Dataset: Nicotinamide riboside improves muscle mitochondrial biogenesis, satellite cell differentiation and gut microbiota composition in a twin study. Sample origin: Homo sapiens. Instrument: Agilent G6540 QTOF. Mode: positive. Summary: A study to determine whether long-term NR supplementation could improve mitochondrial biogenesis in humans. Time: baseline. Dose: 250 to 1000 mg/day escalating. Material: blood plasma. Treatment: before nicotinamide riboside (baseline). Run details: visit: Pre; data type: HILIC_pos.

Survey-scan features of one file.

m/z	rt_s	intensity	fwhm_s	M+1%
432.311	66	9.4e3	3	32
414.300	66	8.2e3	3	36
494.358	67	3.9e3	3	-
661.528	67	2.5e3	4	33
360.275	67	5.6e3	4	28
220.118	67	4.4e3	3	-
142.122	67	4.3e3	6	-
647.512	68	7.0e3	4	40
358.260	68	3.0e3	2	16
120.065	68	3.5e3	4	-
103.955	68	2.7e3	16	-
589.302	69	6.3e3	4	38
139.050	69	6.0e3	3	-
284.185	69	5.6e3	4	10
508.375	70	8.5e3	4	29
260.186	70	3.3e4	3	14
192.159	70	1.9e4	3	13
468.389	70	2.5e3	51	-
550.386	71	3.6e3	4	38
506.360	71	8.2e3	4	31
568.340	72	1.8e4	4	33
570.354	72	6.1e3	4	-
544.341	73	6.9e4	4	31
494.360	73	4.2e3	4	29
546.355	73	2.7e4	4	25
548.369	73	4.1e3	4	27
146.980	73	4.0e3	16	-
524.373	74	3.2e5	4	26
1067.704	74	2.9e3	4	71
480.346	74	8.9e4	4	26
1045.719	74	1.0e4	3	59
1001.694	74	3.1e3	3	56
1003.707	74	3.0e3	3	49
522.357	75	3.3e5	4	27
542.324	75	1.1e4	4	34
1043.704	75	7.3e3	4	53
591.318	76	1.5e4	4	38
592.469	76	6.0e3	4	41
510.356	76	1.7e4	4	27
144.982	76	8.3e3	17	-
1041.687	76	7.4e3	6	59
118.123	76	3.8e3	3	-
520.342	77	4.5e5	3	26
1015.675	78	4.5e4	3	55
508.341	78	2.8e3	4	36
184.074	78	2.4e4	4	-
332.244	78	1.3e4	3	23
572.370	78	1.0e4	4	29
552.402	78	7.7e3	4	33
534.297	78	4.6e3	4	30
478.329	78	4.6e3	4	40
496.341	79	1.5e6	3	26
991.676	79	1.1e5	3	53
550.388	79	3.4e4	4	31
518.324	79	1.7e4	4	29
1013.657	79	3.1e3	3	56
568.341	79	1.5e5	3	33
1063.675	79	1.8e4	3	59
564.440	79	5.9e3	4	40
494.325	80	2.1e4	4	30
1039.674	80	1.9e4	3	61
1019.706	80	1.7e4	3	47
1020.707	80	9.6e3	4	37
538.389	80	7.1e3	3	30
1111.673	80	4.2e3	2	42
566.321	80	2.7e3	3	30
272.186	80	2.5e3	4	-
1113.686	80	2.4e3	2	50
544.342	81	4.3e5	3	29
548.370	81	2.0e4	4	27
1087.676	81	6.2e3	3	69
1091.703	81	5.2e3	3	65
536.373	81	4.4e3	5	31
258.170	81	2.6e3	4	-
546.355	81	1.1e5	5	27
1067.705	81	2.6e4	4	59
289.047	81	1.2e4	5	14
482.325	81	5.7e3	4	28
114.066	82	2.2e6	3	4
227.126	82	1.2e6	3	9
86.071	82	1.0e4	4	-
59.060	82	2.5e3	4	-
524.372	82	1.5e6	4	26
506.360	82	3.1e3	4	32
1045.721	83	9.9e4	3	50
158.154	83	3.6e3	4	21
158.104	83	3.2e3	5	-
536.404	83	2.9e3	3	-
302.197	83	2.7e3	3	15
1567.065	83	2.5e3	3	84
522.357	84	2.1e6	4	26
542.325	84	6.6e4	4	30
246.171	84	5.5e4	4	12
1065.689	84	1.4e4	4	61
560.311	84	2.4e3	4	36
504.345	84	2.4e3	4	35
1043.706	84	1.1e5	3	52
1031.704	84	9.6e3	3	55
1063.673	84	9.0e3	4	57
1041.689	85	1.4e5	3	48
510.357	85	1.1e5	4	28
1029.692	85	1.3e4	3	58
468.309	85	1.1e4	4	32
280.155	85	6.6e3	3	16
1061.657	85	5.1e3	3	54
332.243	85	2.7e3	3	-
558.292	85	2.5e3	4	32
520.341	85	2.8e6	3	27
1039.676	85	1.8e5	2	55
1005.695	86	8.9e3	3	58
1037.656	86	5.6e3	4	59
1535.003	86	4.7e3	2	62
502.330	86	3.7e3	3	27
255.145	86	2.9e3	6	21
1015.675	87	4.4e5	3	56
1511.005	87	9.3e3	3	88
496.341	87	7.4e6	4	26
991.675	87	1.0e6	3	53
508.375	87	4.0e4	4	29
184.074	87	2.6e4	6	7
478.330	87	1.3e4	4	28
1003.703	87	9.5e3	4	-
125.000	87	5.5e3	6	-
166.063	87	3.1e3	5	-
258.111	87	2.9e3	5	-
1487.008	88	1.5e4	3	93
1013.657	89	1.8e4	4	64
163.123	89	7.1e3	4	-
518.324	89	7.3e4	4	28
989.658	89	3.4e4	4	52
142.086	89	2.4e4	6	8
534.296	89	7.9e3	6	30
384.774	89	5.0e3	5	46
494.325	90	2.2e5	4	25
482.326	90	8.8e4	3	25
202.181	90	2.6e4	3	13
977.663	90	9.8e3	2	44
516.307	90	2.4e3	4	42
482.360	92	1.1e5	3	25
492.308	92	2.4e3	4	-
250.105	92	5.5e3	3	16
266.139	92	3.3e3	3	19
154.061	92	3.0e3	3	-
319.165	92	2.7e3	3	-
137.046	93	1.0e5	3	6
286.104	93	4.0e3	3	-
963.642	93	2.8e3	4	58
468.309	94	1.1e5	3	23
338.342	95	5.8e3	104	-
244.155	95	3.2e3	3	-
490.291	95	2.9e3	4	39
151.144	98	5.7e4	3	8
76.076	98	3.6e4	4	5
166.073	98	1.4e4	3	7
258.109	99	3.6e3	4	20
112.051	99	2.6e3	4	-
304.212	101	1.8e4	3	18
151.096	101	2.5e3	98	-
466.329	101	2.8e3	4	29
143.118	103	2.5e3	4	-
232.155	103	1.0e5	4	12
181.053	103	4.7e3	4	13
302.196	103	2.5e3	4	20
146.980	104	4.9e3	104	-
526.292	104	4.5e3	4	35
482.405	104	4.0e3	102	-
243.184	104	8.0e3	4	29
502.292	106	5.1e3	4	25
160.076	107	2.4e4	4	12
177.103	107	2.4e4	4	12
540.366	107	3.7e3	5	31
438.299	108	3.3e3	4	25
482.324	108	2.6e3	4	19
144.982	109	8.4e3	104	-
512.335	109	3.7e3	7	30
480.309	109	3.5e3	4	-
284.295	109	2.9e3	106	-
226.083	111	2.6e3	3	-
312.131	112	4.1e3	4	15
478.293	113	6.9e3	4	32
271.093	114	5.0e3	4	22
243.134	114	2.6e3	4	-
199.083	114	6.0e3	4	-
454.293	115	2.7e3	4	27
240.102	116	9.0e3	4	13
626.302	116	3.1e3	4	32
310.165	118	4.4e3	4	16
548.275	118	6.7e3	4	34
526.293	119	2.8e4	4	30
502.293	121	2.9e4	4	29
352.165	121	2.9e3	4	21
179.118	121	2.7e3	5	14
524.275	122	6.8e3	4	34
512.335	122	3.0e4	6	27
534.317	122	3.0e3	6	33
504.307	123	5.5e3	5	28
482.324	124	1.2e4	5	29
265.119	126	6.3e4	4	15
287.100	126	2.6e4	4	14
480.309	126	1.9e4	4	28
309.156	126	1.1e4	5	-
303.075	126	4.0e3	4	15
298.115	129	2.5e3	4	-
478.293	130	3.8e4	4	28
500.275	130	1.1e4	4	28
955.577	130	2.8e3	4	50
454.293	133	1.5e4	4	23
476.276	133	7.2e3	5	-
130.061	134	4.0e3	4	-
160.134	135	1.2e5	4	8
218.139	136	1.1e5	4	11
130.159	136	3.1e3	109	-
138.055	138	4.3e4	4	7
137.071	144	2.2e4	4	9
310.311	151	3.7e3	107	-
260.150	154	2.4e3	4	-
160.134	155	4.8e3	5	13
276.183	155	3.9e3	3	-
408.368	155	2.7e3	109	36
64.016	155	2.5e3	10	-
627.533	171	3.1e3	6	-
121.051	174	8.4e3	104	10
228.196	177	2.9e3	105	-
526.431	178	3.3e3	112	-
118.086	184	4.9e3	98	-
84.911	188	3.6e3	5	-
103.955	192	3.4e3	104	-
145.049	193	3.2e3	5	-
204.124	194	1.0e6	5	10
85.028	194	2.8e3	5	-
242.079	197	4.3e3	4	18
710.652	197	3.6e3	7	-
544.728	197	3.5e3	7	11
626.691	198	2.7e3	7	16
796.611	198	2.5e3	7	-
878.574	199	3.2e3	7	26
962.534	199	2.8e3	7	-
712.650	199	2.4e3	7	-
79.990	200	4.2e4	9	4
1132.454	200	2.5e3	6	34
290.847	200	1.9e4	7	5
208.884	200	4.0e3	5	-
122.924	201	5.3e4	5	2
206.886	201	1.9e4	5	-
458.769	201	4.9e3	7	-
794.613	201	3.6e3	7	14
542.730	202	6.1e3	7	10
964.534	202	2.5e3	7	-
81.988	202	3.8e3	9	-
158.118	205	3.8e3	4	13
112.896	206	2.1e4	5	-
114.893	206	9.5e3	5	-
262.758	206	3.1e3	15	-
186.828	206	3.0e3	4	-
336.691	206	3.0e3	14	-
260.761	206	2.9e3	5	-
339.344	207	6.3e3	4	-
338.342	213	3.6e4	7	25
922.010	213	3.3e3	10	20
173.092	213	2.9e3	6	14
158.067	213	3.6e3	7	-
146.118	216	3.4e4	7	-
382.380	217	6.8e3	9	26
147.121	217	3.1e3	6	-
394.353	218	4.1e3	68	-
121.051	225	7.1e3	31	12
132.102	227	3.8e3	8	11
286.129	227	2.5e3	6	-
262.165	228	2.6e3	6	15
182.058	231	3.2e3	5	-
144.102	232	8.6e5	6	7
482.405	232	3.7e3	71	-
175.108	233	2.6e3	6	-
438.379	233	4.3e3	70	-
452.395	236	2.5e3	48	-
242.285	236	3.9e3	71	-
198.128	238	3.1e3	47	-
130.159	238	3.4e3	42	-
310.310	241	3.4e3	49	-
178.087	241	3.0e3	6	12
526.431	243	3.1e3	66	-
58.065	244	6.1e3	5	-
118.086	244	1.5e6	5	5
235.166	244	1.8e4	4	14
59.073	244	9.0e3	5	-
162.124	244	7.9e3	6	12
156.042	244	5.9e3	5	10
140.068	245	3.4e3	4	-
176.139	245	3.2e3	5	21
130.086	246	1.7e4	5	11
179.005	246	1.6e4	5	6
130.086	253	2.8e4	4	10
166.087	254	4.1e5	4	9
120.081	254	6.0e4	4	11
132.102	259	5.3e5	4	6
86.096	259	8.7e4	4	5
186.113	259	9.9e3	4	10
202.119	260	5.7e3	6	14
205.098	261	4.2e5	4	12
188.071	261	1.3e5	4	12
243.054	261	1.7e4	2	12
159.092	261	1.1e4	4	11
146.060	261	8.4e3	4	10
409.187	261	5.7e3	2	30
144.081	261	4.9e3	4	-
118.065	261	3.7e3	3	-
132.081	261	3.7e3	4	-
143.073	261	3.6e3	4	-
130.065	261	2.7e3	4	-
249.062	261	2.6e3	4	-
209.093	262	1.8e4	4	10
176.128	262	5.9e3	4	9
146.980	265	2.9e3	49	-
338.342	265	4.0e3	21	-
130.086	265	4.0e3	5	12
144.102	266	5.1e4	4	8
144.982	266	5.8e3	49	8
229.155	268	1.8e4	5	13
148.097	270	4.7e3	4	11
202.119	270	3.3e3	5	-
195.123	271	2.4e3	43	-
248.150	272	5.1e3	5	-
138.055	272	4.1e5	4	7
132.102	272	2.8e5	3	7
86.096	272	5.6e4	3	4
194.118	279	2.9e3	38	-
122.081	279	2.9e3	8	-
838.835	282	5.6e3	11	-
566.887	283	9.2e3	9	11
702.861	283	7.2e3	10	-
226.952	283	9.0e4	5	4
90.977	283	7.3e4	5	2
158.964	283	3.6e4	5	3
362.925	283	1.8e4	5	7
430.913	283	1.7e4	7	9
294.938	283	1.3e4	5	-
498.899	283	1.1e4	8	8
906.823	283	5.2e3	10	-
282.119	283	3.6e3	5	-
132.003	283	2.4e3	5	-
634.874	284	7.0e3	9	15
770.848	284	6.4e3	10	16
974.810	284	4.8e3	10	-
105.042	284	4.3e3	9	-
64.016	285	3.3e4	9	-
1042.797	286	4.2e3	10	23
1178.771	287	4.3e3	10	-
1246.758	287	3.6e3	9	32
1382.732	287	3.2e3	9	-
1450.718	287	2.5e3	9	28
1314.745	288	3.3e3	10	27
1110.784	288	4.6e3	10	-
161.129	292	5.2e3	6	14
150.058	293	1.3e4	3	7
160.097	294	7.0e3	4	9
182.079	294	2.7e3	4	-
203.139	298	6.2e3	3	9
144.982	299	5.4e3	14	-
160.097	299	2.9e3	3	-
403.009	302	5.8e3	3	23
178.086	302	2.7e3	3	-
212.999	303	7.2e3	4	-
593.018	303	2.5e3	2	30
180.049	305	2.9e3	4	-
118.086	307	1.6e5	2	6
72.081	307	3.6e4	2	4
148.096	307	3.9e3	2	-
162.112	309	3.3e6	3	7
116.071	309	3.6e5	3	5
70.065	309	3.5e4	3	5
184.094	309	1.1e4	3	10
160.034	309	6.7e3	3	-
138.053	309	5.2e3	3	-
323.217	309	4.0e3	2	-
438.379	312	2.5e3	151	-
229.155	314	1.0e4	7	17
205.068	315	7.5e3	4	9
182.081	320	8.4e4	3	11
204.062	320	2.3e4	2	12
165.055	320	8.6e3	3	12
136.076	320	7.2e3	3	-
220.037	320	5.3e3	3	-
226.045	320	4.1e3	3	14
430.161	320	3.2e3	16	31
195.122	323	3.2e3	45	-
132.102	323	3.2e3	4	11
144.102	324	3.5e3	3	-
383.116	326	7.4e4	12	14
360.323	326	7.0e3	17	27
198.097	327	6.3e3	13	-
385.121	328	2.9e3	15	-
173.092	329	1.0e4	2	8
195.074	329	2.4e3	3	-
203.053	331	2.2e5	12	7
219.027	332	1.8e4	13	9
141.066	332	2.9e3	4	-
123.085	332	4.5e3	20	-
194.118	333	5.0e3	94	-
126.022	335	1.3e4	3	-
523.047	335	7.9e3	3	15
